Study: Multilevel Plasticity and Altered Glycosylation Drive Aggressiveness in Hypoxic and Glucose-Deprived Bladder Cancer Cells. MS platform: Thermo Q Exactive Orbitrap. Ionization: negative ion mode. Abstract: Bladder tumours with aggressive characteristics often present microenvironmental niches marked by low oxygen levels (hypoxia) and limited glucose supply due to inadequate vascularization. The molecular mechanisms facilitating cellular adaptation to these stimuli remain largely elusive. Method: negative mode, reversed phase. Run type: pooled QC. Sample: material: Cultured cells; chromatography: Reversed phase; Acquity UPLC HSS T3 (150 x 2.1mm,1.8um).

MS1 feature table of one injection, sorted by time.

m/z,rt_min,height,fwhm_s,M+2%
145.0019,13.92,7.0e4,11,-
118.0226,13.92,6.0e4,11,-
212.0930,13.92,5.3e4,124,-
836.5842,13.92,4.9e4,96,-
849.5977,13.94,5.0e4,82,-
154.9650,13.97,4.0e4,37,-
148.0256,13.97,3.7e4,12,-
128.9961,13.99,1.7e5,13,-
144.9866,14.01,4.7e4,15,-
766.5452,14.01,3.8e4,13,-
118.0193,14.01,3.8e4,8,-
135.0437,14.03,5.5e4,13,-
199.1703,14.03,4.2e4,32,-
117.9242,14.03,3.7e4,23,-
116.9332,14.06,1.4e5,20,-
366.9860,14.06,4.9e4,12,-
186.9143,14.06,4.7e4,91,-
603.3261,14.08,4.8e4,17,-
128.9961,14.12,1.8e5,12,-
621.4395,14.12,1.2e5,8,-
827.5648,14.12,7.7e4,110,-
136.9415,14.12,5.8e4,80,-
262.0101,14.12,5.6e4,166,-
273.0212,14.14,6.1e4,129,-
156.9911,14.14,6.0e4,8,-
281.8167,14.14,4.7e4,91,-
137.0238,14.14,3.7e4,49,-
135.0439,14.21,5.0e4,21,-
103.0391,14.21,4.7e4,12,-
867.5207,14.21,3.7e4,5,-
180.9889,14.21,3.4e4,11,-
348.8706,14.23,4.3e4,56,-
267.8139,14.26,4.8e4,19,-
159.1022,14.26,4.0e4,19,-
853.5808,14.28,6.7e4,112,-
307.1561,14.28,5.7e4,99,-
169.0265,14.28,4.9e4,123,-
188.9354,14.28,4.2e4,31,-
108.9898,14.28,3.9e4,11,-
112.9885,14.28,3.4e4,9,-
573.4869,14.30,2.5e5,13,-
127.9264,14.30,9.0e4,74,-
869.5688,14.30,6.5e4,102,-
546.4677,14.30,6.3e4,11,-
556.4966,14.30,5.5e4,9,-
188.0213,14.30,5.4e4,96,-
230.9867,14.30,4.3e4,23,-
122.0320,14.32,4.4e4,28,-
833.6118,14.32,4.2e4,23,-
128.9961,14.34,1.9e5,23,-
285.0090,14.34,4.1e4,32,-
146.0042,14.37,7.9e4,102,-
199.0491,14.37,4.1e4,33,-
112.9806,14.37,4.0e4,35,-
141.9174,14.37,3.8e4,44,-
124.0337,14.37,3.7e4,12,-
166.0506,14.37,3.4e4,12,-
852.5799,14.39,1.0e5,95,-
463.2851,14.39,7.2e4,37,-
134.0352,14.39,5.4e4,128,-
258.8103,14.39,4.0e4,25,-
116.9234,14.41,5.4e4,96,-
523.3450,14.41,5.0e4,9,-
230.1402,14.41,4.3e4,36,-
160.0148,14.41,3.8e4,19,-
118.0106,14.41,3.6e4,19,-
311.2966,14.46,3.3e5,9,-
116.9332,14.48,1.6e5,8,-
165.9056,14.48,5.9e4,144,-
248.9685,14.50,8.2e4,156,-
369.8792,14.50,7.6e4,143,-
172.0024,14.50,6.7e4,217,-
366.9859,14.50,4.9e4,37,-
182.9819,14.50,4.0e4,44,-
148.0256,14.52,3.9e4,24,-
187.0134,14.55,5.0e5,219,-
337.3124,14.55,3.9e5,15,-
703.5221,14.55,9.5e4,132,-
729.5385,14.55,8.6e4,166,-
353.3438,14.55,3.9e4,11,-
249.9711,14.55,3.3e4,11,-
835.5380,14.57,2.8e5,116,-
909.5540,14.57,1.3e5,84,-
828.5798,14.57,9.1e4,132,-
743.5493,14.57,5.5e4,44,-
720.4937,14.57,4.0e4,5,-
858.5253,14.59,6.5e4,72,-
101.9327,14.61,4.2e4,13,-
810.5686,14.61,4.2e4,15,-
156.9909,14.63,7.7e4,25,-
135.0443,14.66,5.6e4,28,-
145.0864,14.66,5.4e4,122,-
762.5089,14.66,3.6e4,12,-
147.9110,14.66,3.5e4,34,-
857.5219,14.68,1.2e5,66,-
845.5706,14.68,4.8e4,13,-
294.9830,14.68,4.6e4,47,-
117.0548,14.68,4.5e4,83,-
337.9071,14.68,4.2e4,51,-
182.9969,14.68,3.9e4,33,-
406.9504,14.68,3.8e4,15,-
144.9971,14.68,3.5e4,11,-
884.5414,14.70,2.4e5,68,-
268.0060,14.70,8.5e4,167,-
146.0161,14.70,5.3e4,12,-
144.9002,14.72,5.1e4,63,-
156.0297,14.72,4.6e4,15,-
99.0078,14.72,4.0e4,15,-
146.0572,14.72,3.8e4,48,-
102.9559,14.72,3.5e4,13,-
168.9890,14.72,3.3e4,15,-
103.0391,14.75,5.1e4,55,-
180.0160,14.75,3.8e4,20,-
128.9961,14.77,1.9e5,23,-
116.9332,14.77,1.6e5,15,-
279.8173,14.77,5.1e4,28,-
185.1546,14.77,4.8e4,78,-
212.9793,14.77,4.2e4,21,-
377.2743,14.79,6.3e4,123,-
269.2495,14.79,4.8e4,62,-
269.8122,14.79,4.6e4,44,-
249.9710,14.79,3.9e4,11,-
235.8415,14.79,3.8e4,15,-
156.9912,14.81,6.5e4,16,-
101.9823,14.81,4.3e4,25,-
159.1022,14.81,4.1e4,11,-
127.0141,14.81,3.7e4,8,-
202.0091,14.84,5.7e4,106,-
267.8139,14.84,4.7e4,40,-
863.5621,14.86,1.4e5,94,-
199.0491,14.86,4.3e4,32,-
185.0816,14.86,4.0e4,11,-
116.9332,14.88,1.6e5,13,-
363.3281,14.88,5.8e4,7,-
248.9635,14.88,4.7e4,37,-
163.0257,14.88,4.6e4,34,-
117.9242,14.88,4.0e4,8,-
360.9714,14.90,4.8e4,59,-
205.1598,14.90,4.2e4,60,-
230.9868,14.90,3.4e4,13,-
693.4741,14.92,4.2e4,21,-
883.5380,14.95,4.6e5,68,-
750.5321,14.95,1.5e5,72,-
778.5626,14.95,1.0e5,80,-
796.5524,14.95,8.9e4,139,-
767.5201,14.95,8.6e4,68,-
823.5771,14.95,8.1e4,107,-
492.2218,14.95,7.1e4,71,-
183.0422,14.95,4.7e4,78,-
118.0194,14.97,3.5e4,25,-
463.3116,14.99,5.0e4,34,-
182.9969,14.99,4.0e4,7,-
258.8101,14.99,3.5e4,15,-
162.8656,15.01,8.6e4,112,-
356.9766,15.01,4.5e4,88,-
461.2669,15.01,4.0e4,9,-
269.2131,15.01,3.6e4,13,-
95.0070,15.01,3.3e4,5,-
805.5826,15.04,3.9e5,146,-
160.8678,15.04,2.1e5,159,-
84.0080,15.04,1.2e5,79,-
156.9903,15.04,7.4e4,31,-
381.3754,15.04,4.4e4,20,-
802.5641,15.06,1.6e5,217,-
688.4951,15.06,6.7e4,100,-
117.0548,15.06,4.2e4,16,-
103.0027,15.08,6.5e4,203,-
128.9961,15.10,1.7e5,29,-
135.0443,15.10,5.8e4,43,-
779.5625,15.10,5.8e4,141,-
152.0095,15.10,5.2e4,127,-
235.8415,15.10,3.3e4,11,-
776.5481,15.13,3.6e5,65,-
830.5952,15.13,2.9e5,168,-
836.5408,15.13,1.4e5,116,-
751.5343,15.13,6.6e4,71,-
558.4677,15.13,4.6e4,11,-
833.6118,15.13,4.1e4,24,-
117.9242,15.13,3.8e4,5,-
182.9969,15.13,3.6e4,7,-
792.5301,15.13,3.4e4,8,-
248.0807,15.15,6.3e4,59,-
860.5415,15.15,5.0e4,40,-
768.5247,15.15,4.8e4,11,-
212.9793,15.15,3.5e4,12,-
230.9866,15.15,3.5e4,11,-
585.4870,15.17,1.5e5,17,-
743.5488,15.17,6.0e4,39,-
717.5309,15.22,3.9e4,19,-
906.6204,15.24,4.7e4,8,-
170.0104,15.24,4.2e4,24,-
136.0257,15.26,5.4e5,283,-
173.8287,15.26,7.5e4,21,-
279.2338,15.26,6.1e4,175,-
169.0867,15.26,5.6e4,120,-
168.0021,15.26,3.7e4,16,-
156.0045,15.28,2.1e5,335,-
113.9255,15.28,2.1e5,116,-
162.9394,15.28,2.1e5,27,-
264.9690,15.28,2.0e5,155,-
